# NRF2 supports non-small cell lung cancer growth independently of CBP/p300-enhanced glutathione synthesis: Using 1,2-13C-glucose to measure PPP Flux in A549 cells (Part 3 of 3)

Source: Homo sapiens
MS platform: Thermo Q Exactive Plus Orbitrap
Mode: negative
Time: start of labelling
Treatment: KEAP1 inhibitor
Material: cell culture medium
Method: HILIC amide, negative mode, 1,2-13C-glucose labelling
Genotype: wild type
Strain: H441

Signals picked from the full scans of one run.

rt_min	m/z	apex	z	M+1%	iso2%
2.97	125.899	1.2e5	-	-	-
2.97	141.022	7.5e4	-	-	-
2.97	116.933	2.3e5	-	-	-
2.99	307.112	2.2e5	1	20	-
2.99	121.039	7.2e4	-	-	-
2.99	201.037	7.2e4	-	-	-
3.01	262.989	8.6e4	-	-	-
3.01	129.018	8.4e4	-	-	-
3.01	135.970	6.8e5	-	-	-
3.01	90.026	2.7e5	-	-	-
3.01	247.013	7.9e4	-	-	-
3.01	117.927	6.8e5	-	-	-
3.01	125.899	1.8e5	-	-	-
3.01	379.097	7.7e4	-	-	-
3.02	119.016	1.3e6	-	-	-
3.02	140.985	3.5e5	-	-	-
3.02	248.848	2.4e5	-	-	-
3.02	270.975	7.7e4	-	-	-
3.03	130.991	6.5e5	-	-	-
3.03	159.058	5.8e5	-	-	-
3.03	116.933	2.3e5	-	-	-
3.03	202.997	7.9e4	-	-	-
3.03	152.046	7.7e4	-	-	-
3.03	174.001	1.3e5	-	-	-
3.05	249.100	2.3e5	-	-	-
3.05	171.027	2.2e5	-	-	-
3.05	62.003	2.2e5	-	-	-
3.06	144.065	1.3e5	-	-	-
3.06	106.040	1.4e5	-	-	-
3.06	171.946	1.3e5	-	-	-
3.06	116.971	1.1e5	-	-	-
3.07	121.040	1.8e5	-	-	-
3.08	125.899	1.4e5	-	-	-
3.08	88.996	7.0e4	-	-	-
3.09	114.935	5.1e5	-	-	-
3.09	93.045	1.3e5	-	-	-
3.09	137.034	6.0e5	1	9	-
3.09	102.018	8.3e4	-	-	-
3.10	243.062	1.3e5	-	-	-
3.11	116.933	2.2e5	-	-	-
3.11	88.003	1.6e5	-	-	-
3.11	249.102	2.2e5	-	-	-
3.12	201.112	1.3e5	-	-	-
3.12	162.939	9.3e4	-	-	-
3.13	192.883	1.2e5	-	-	-
3.13	341.084	7.5e4	-	-	-
3.13	182.031	1.2e6	1	5	-
3.13	248.846	2.3e5	-	-	-
3.13	125.899	1.6e5	-	-	-
3.13	139.025	9.7e4	-	-	-
3.13	151.060	9.0e4	-	-	-
3.13	216.030	8.1e4	-	-	-
3.14	125.042	2.2e5	-	-	-
3.14	146.045	1.4e5	-	-	-
3.14	127.075	1.1e5	-	-	-
3.14	164.071	1.1e6	-	-	-
3.14	117.927	7.7e5	-	-	-
3.14	171.065	4.1e5	1	12	-
3.14	129.018	9.9e4	-	-	-
3.14	99.924	9.1e4	-	-	-
3.14	283.078	7.2e4	-	-	-
3.15	160.910	1.5e6	-	-	-
3.15	187.097	1.9e5	-	-	-
3.15	246.075	1.0e5	-	-	-
3.15	200.986	9.6e4	-	-	-
3.15	249.097	1.7e5	-	-	-
3.16	82.028	2.1e5	-	-	-
3.16	128.009	7.4e4	-	-	-
3.16	91.029	6.1e5	-	-	-
3.16	127.025	1.0e5	-	-	-
3.16	96.968	9.6e4	-	-	-
3.17	165.074	1.3e5	-	-	-
3.17	212.090	2.3e5	-	-	-
3.17	200.056	1.2e5	-	-	-
3.18	173.045	1.7e5	-	-	-
3.18	328.071	1.2e5	-	-	-
3.18	94.979	5.6e5	-	-	-
3.18	217.011	1.4e5	-	-	-
3.19	91.029	5.3e5	-	-	-
3.19	267.233	9.4e4	-	-	-
3.20	249.100	2.2e5	-	-	-
3.20	141.070	7.6e4	-	-	-
3.21	193.014	7.2e4	-	-	-
3.21	125.899	1.7e5	-	-	-
3.21	141.055	7.3e4	-	-	-
3.22	117.927	8.8e5	-	-	-
3.22	91.029	4.5e5	-	-	-
3.22	115.919	8.3e4	-	-	-
3.22	327.086	1.2e5	-	-	-
3.22	87.019	9.6e4	-	-	-
3.22	125.899	1.8e5	-	-	-
3.22	273.883	1.1e5	-	-	-
3.23	213.012	1.5e5	-	-	-
3.23	210.038	1.5e5	-	-	-
3.23	302.000	1.6e5	-	-	-
3.23	201.534	1.6e5	-	-	-
3.23	308.099	1.0e5	-	-	-
3.24	404.078	1.8e5	-	-	-
3.24	227.960	1.0e5	-	-	-
3.24	146.907	2.4e5	-	-	-
3.24	248.846	2.2e5	-	-	-
3.25	116.971	9.2e4	-	-	-
3.25	85.003	1.3e5	-	-	-
3.26	119.016	1.5e6	-	-	-
3.26	117.927	8.1e5	-	-	-
3.26	143.034	1.1e5	-	-	-
3.26	125.899	2.2e5	-	-	-
3.26	148.905	9.9e4	-	-	-
3.27	199.987	7.4e4	-	-	-
3.28	91.029	6.7e5	-	-	-
3.28	242.051	1.8e6	-	-	-
3.28	116.024	1.9e5	-	-	-
3.28	124.983	9.9e4	-	-	-
3.29	117.927	8.4e5	-	-	-
3.29	179.055	4.2e5	-	-	-
3.29	217.011	1.2e5	-	-	-
3.29	215.032	1.5e6	1	8	35
3.29	110.035	1.5e5	-	-	-
3.29	288.076	1.4e5	-	-	-
3.30	313.931	8.1e5	-	-	-
3.30	131.034	7.2e5	1	8	-
3.30	169.877	3.9e5	-	-	-
3.30	95.951	2.6e5	-	-	-
3.30	187.009	1.3e5	-	-	-
3.30	217.106	7.9e4	-	-	-
3.30	243.055	1.5e5	1	27	-
3.30	200.022	1.0e5	-	-	-
3.30	121.040	2.8e5	-	-	-
3.30	113.023	1.8e5	-	-	-
3.31	160.910	1.4e6	-	-	-
3.31	141.022	9.1e4	-	-	-
3.31	171.065	3.7e5	1	13	-
3.31	200.986	8.4e4	-	-	-
3.31	360.977	7.8e4	-	-	-
3.32	249.100	2.1e5	-	-	-
3.33	91.029	4.6e5	-	-	-
3.33	112.954	2.5e5	-	-	-
3.33	103.002	1.2e5	-	-	-
3.33	141.010	1.1e5	-	-	-
3.33	217.011	1.7e5	-	-	-
3.33	224.027	1.1e5	-	-	-
3.34	116.034	1.0e5	-	-	-
3.34	449.063	8.2e4	-	-	-
3.36	248.845	2.1e5	-	-	-
3.36	125.899	2.0e5	-	-	-
3.36	89.023	1.5e6	-	-	-
3.37	170.990	1.1e5	-	-	-
3.37	235.953	1.8e6	-	-	-
3.37	91.029	5.4e5	-	-	-
3.37	272.883	4.3e5	-	-	-
3.37	130.991	4.2e5	-	-	-
3.37	314.930	2.2e5	-	-	-
3.37	96.968	1.2e5	-	-	-
3.37	315.928	1.0e5	-	-	-
3.37	141.010	1.0e5	-	-	-
3.38	248.849	1.5e5	-	-	-
3.38	350.860	1.1e5	-	-	-
3.38	217.106	8.6e4	-	-	-
3.38	216.531	8.3e4	-	-	-
3.39	187.097	5.5e5	1	11	-
3.39	121.040	6.0e5	-	-	-
3.39	195.905	4.4e5	-	-	-
3.39	141.010	1.1e5	-	-	-
3.39	141.021	1.1e5	-	-	-
3.39	141.069	1.0e5	-	-	-
3.39	91.029	5.4e5	-	-	-
3.40	295.920	9.0e4	-	-	-
3.41	117.927	8.5e5	-	-	-
3.41	408.067	1.5e5	-	-	-
3.41	355.978	1.2e5	-	-	-
3.41	311.020	5.2e5	1	28	-
3.41	236.953	4.8e5	-	-	-
3.41	125.899	2.3e5	-	-	-
3.42	433.068	4.0e5	1	23	-
3.42	432.084	1.8e5	-	-	-
3.42	237.950	1.6e5	-	-	-
3.42	217.011	1.4e5	-	-	-
3.42	192.911	1.5e5	-	-	-
3.42	121.040	7.1e5	-	-	-
3.42	148.043	2.3e5	-	-	-
3.42	248.846	2.1e5	-	-	-
3.43	94.979	6.6e5	-	-	-
3.44	374.992	3.4e5	-	-	-
3.44	125.899	2.3e5	-	-	-
3.44	217.011	1.6e5	-	-	-
3.44	171.873	1.6e5	-	-	-
3.44	140.961	1.3e5	-	-	-
3.44	216.899	8.5e4	-	-	-
3.44	216.994	8.8e4	-	-	-
3.45	156.943	1.1e5	-	-	-
3.45	124.006	5.8e5	-	-	-
3.45	216.030	2.4e5	-	-	-
3.45	116.971	9.3e4	-	-	-
3.45	147.962	7.5e4	-	-	-
3.46	187.097	2.7e5	-	-	-
3.46	249.101	1.9e5	-	-	-
3.46	148.969	1.2e5	-	-	-
3.46	391.908	9.8e4	-	-	-
3.46	217.107	8.8e4	-	-	-
3.46	234.921	7.3e4	-	-	-
3.46	408.569	7.2e4	-	-	-
3.46	60.031	1.8e5	-	-	-
3.46	125.899	2.2e5	-	-	-
3.46	359.015	7.9e4	-	-	-
3.47	121.040	5.0e5	-	-	-
3.47	134.046	2.4e5	-	-	-
3.48	75.007	3.4e5	-	-	-
3.48	61.019	2.2e5	-	-	-
3.48	217.030	1.7e5	-	-	-
3.49	125.899	2.1e5	-	-	-
3.49	213.149	1.3e5	-	-	-
3.49	110.023	7.8e4	-	-	-
3.49	295.085	7.1e4	-	-	-
3.49	159.102	7.1e4	-	-	-
3.49	115.030	1.6e6	-	-	-
3.49	140.963	1.7e5	-	-	-
3.49	132.867	1.6e5	-	-	-
3.49	284.990	1.6e5	-	-	-
3.49	366.993	9.7e4	-	-	-
3.50	125.042	3.3e5	-	-	-
3.50	347.043	2.0e5	-	-	-
3.50	95.980	9.5e4	-	-	-
3.50	269.212	8.2e4	-	-	-
3.50	257.079	8.1e4	-	-	-
3.50	116.933	2.9e5	-	-	-
3.50	395.049	1.2e5	-	-	-
3.50	126.055	7.0e4	-	-	-
3.51	116.070	1.3e6	-	-	-
3.51	141.069	1.7e5	-	-	-
3.51	244.181	7.1e4	-	-	-
3.51	91.030	1.1e6	-	-	-
3.51	101.023	7.5e5	-	-	-
3.51	271.094	9.1e4	-	-	-
3.51	283.077	8.2e4	-	-	-
3.52	158.938	1.1e6	1	4	-
3.52	248.089	1.8e5	-	-	-
3.52	217.048	1.4e5	-	-	-
3.52	117.048	1.1e5	-	-	-
3.52	314.980	8.3e4	-	-	-
3.52	217.104	7.5e4	-	-	-
3.52	201.025	1.4e6	1	12	17
3.52	222.076	1.0e6	-	-	-
3.52	218.006	1.0e6	1	21	-
3.52	218.042	5.4e5	-	-	-
3.52	126.904	1.4e5	-	-	-
3.52	216.899	8.4e4	-	-	-
3.52	244.071	7.3e4	-	-	-
3.53	116.070	1.5e6	-	-	-
3.53	181.070	3.1e5	-	-	-
3.53	221.070	1.2e5	-	-	-
3.53	112.039	1.1e5	-	-	-
3.53	298.142	1.0e5	-	-	-
3.53	152.045	9.7e4	-	-	-
3.53	102.055	8.3e4	-	-	-
3.53	169.086	7.5e4	-	-	-
3.53	127.050	7.1e4	-	-	-
3.53	115.030	1.9e6	-	-	-
3.53	141.010	1.7e5	-	-	-
3.53	243.055	1.0e5	-	-	-
3.53	103.955	9.1e4	-	-	-
3.54	248.846	1.8e5	-	-	-
3.54	127.947	7.0e4	-	-	-
3.54	220.995	3.5e5	-	-	-
3.54	220.039	1.8e5	-	-	-
3.54	114.027	1.7e5	-	-	-
3.54	122.032	7.7e4	-	-	-
3.55	127.030	1.7e5	-	-	-
3.55	327.057	1.5e5	-	-	-
3.55	249.102	1.5e5	-	-	-
3.55	62.984	1.3e5	-	-	-
3.55	164.055	1.1e5	-	-	-
3.55	263.985	8.1e4	-	-	-
3.55	101.023	1.0e6	1	13	-
3.55	123.901	6.3e5	-	-	-
3.55	103.030	5.2e5	-	-	-
3.55	125.899	2.5e5	-	-	-
3.55	97.019	2.3e5	-	-	-
3.55	159.938	1.8e5	-	-	-
3.55	87.035	1.6e5	-	-	-
3.55	239.077	1.4e5	-	-	-
3.55	143.034	1.3e5	-	-	-
3.55	149.944	1.1e5	-	-	-
3.55	222.134	9.5e4	-	-	-
3.55	172.024	7.1e4	-	-	-
3.56	71.013	9.2e5	1	12	-
3.56	242.051	9.1e5	-	-	-
3.56	73.019	8.7e5	-	-	-
3.56	227.068	3.0e5	-	-	-
3.56	63.991	2.0e5	-	-	-
3.56	151.051	1.5e5	-	-	-
3.56	255.063	1.2e5	-	-	-
3.56	117.074	1.1e5	-	-	-
3.56	74.032	7.8e4	-	-	-
3.56	310.105	7.4e4	-	-	-
3.56	241.084	1.9e6	1	7	-
3.56	91.030	1.5e6	-	-	-
3.56	145.041	1.3e6	-	-	-
3.56	215.032	7.8e5	1	9	-
3.56	179.055	7.1e5	1	8	-
3.56	371.119	4.9e5	-	-	-
3.56	224.068	4.3e5	-	-	-
3.56	133.041	3.8e5	-	-	-
3.56	87.007	3.3e5	1	13	-
3.56	118.029	3.1e5	-	-	-
3.56	280.988	2.9e5	-	-	-
3.56	370.122	1.7e5	-	-	-
3.56	150.048	1.6e5	-	-	-
3.56	132.037	1.6e5	-	-	-
3.56	100.003	1.5e5	-	-	-
3.56	124.990	1.4e5	-	-	-
3.56	369.112	1.0e5	-	-	-
3.56	167.082	9.6e4	-	-	-
3.56	245.055	8.5e4	-	-	-
3.56	195.041	8.4e4	-	-	-
3.56	89.940	8.1e4	-	-	-
3.56	149.044	7.5e4	-	-	-
3.56	118.040	7.3e4	-	-	-
3.57	114.055	8.4e5	-	-	-
3.57	117.018	8.1e5	-	-	-
3.57	61.019	3.7e5	-	-	-
3.57	113.023	2.6e5	-	-	-
3.57	86.032	2.4e5	-	-	-
3.57	117.048	1.9e5	-	-	-
3.57	161.045	1.9e5	-	-	-
3.57	92.042	9.6e4	-	-	-
3.57	185.045	8.5e4	-	-	-
3.57	185.081	7.4e4	-	-	-
3.57	186.099	7.9e5	1	7	-
3.57	124.065	3.1e5	-	-	-
3.57	240.100	1.9e5	-	-	-
3.57	116.042	1.2e5	-	-	-
3.58	249.095	1.3e6	1	9	-
3.58	72.992	2.1e5	-	-	-
3.58	246.121	2.1e5	-	-	-
3.58	183.066	1.4e5	-	-	-
3.58	185.093	1.4e5	-	-	-
3.58	93.048	1.3e5	-	-	-
3.58	61.025	1.1e5	-	-	-
3.58	174.992	2.2e5	-	-	-
3.58	223.073	1.9e5	-	-	-
3.58	105.018	1.7e5	-	-	-
3.58	85.028	1.3e5	-	-	-
3.58	223.080	8.4e4	-	-	-
3.58	346.551	7.0e4	-	-	-
3.58	224.073	3.0e5	-	-	-
3.58	115.075	2.1e5	-	-	-
3.59	61.019	2.5e5	-	-	-
3.59	125.899	2.3e5	-	-	-
3.59	140.963	2.1e5	-	-	-
3.59	95.979	8.9e4	-	-	-
3.60	209.934	8.0e4	-	-	-
3.60	141.070	2.1e5	-	-	-
3.60	179.539	1.1e5	-	-	-
3.60	255.196	8.4e4	-	-	-
3.61	201.534	4.0e5	-	-	-
3.61	122.023	8.0e4	-	-	-
3.61	117.927	8.7e5	-	-	-
3.61	141.010	2.3e5	-	-	-
3.61	141.011	2.2e5	-	-	-
3.61	217.011	1.6e5	-	-	-
3.61	152.999	1.1e5	-	-	-
3.61	130.956	8.4e4	-	-	-
3.61	216.994	7.9e4	-	-	-
3.62	404.078	3.3e5	1	24	-
3.62	184.009	1.7e5	-	-	-
3.62	119.946	1.6e5	-	-	-
3.62	202.036	1.4e5	-	-	-
3.62	283.028	1.1e5	-	-	-
3.62	315.928	7.8e4	-	-	-
3.62	339.327	7.6e4	-	-	-
3.62	313.931	6.0e5	-	-	-
3.62	171.065	5.6e5	-	-	-
3.62	134.046	2.3e5	-	-	-
3.62	173.081	2.3e5	-	-	-
3.62	292.946	1.5e5	-	-	-
3.62	122.035	7.2e4	-	-	-
3.63	342.062	5.5e5	1	23	-
3.63	143.070	2.9e5	-	-	-
3.63	248.846	2.0e5	-	-	-
3.63	128.003	1.1e5	-	-	-
3.63	147.962	7.9e4	-	-	-
3.63	167.877	4.7e5	-	-	-
3.63	140.962	2.3e5	-	-	-
3.63	121.040	1.3e5	-	-	-
3.63	216.900	8.2e4	-	-	-
3.64	117.927	8.4e5	-	-	-
3.64	216.992	1.1e5	-	-	-
3.64	170.045	9.1e4	-	-	-
3.65	89.023	6.7e5	-	-	-
3.65	391.908	1.0e5	-	-	-
3.66	125.899	1.9e5	-	-	-
3.66	122.023	8.5e4	-	-	-
3.66	434.052	8.5e4	-	-	-
3.66	217.105	8.1e4	-	-	-
3.66	129.055	3.8e5	-	-	-
3.66	147.945	2.0e5	-	-	-
3.66	350.860	7.8e4	-	-	-
3.67	446.099	8.8e4	-	-	-
3.67	143.990	2.6e5	-	-	-
3.67	217.011	1.4e5	-	-	-
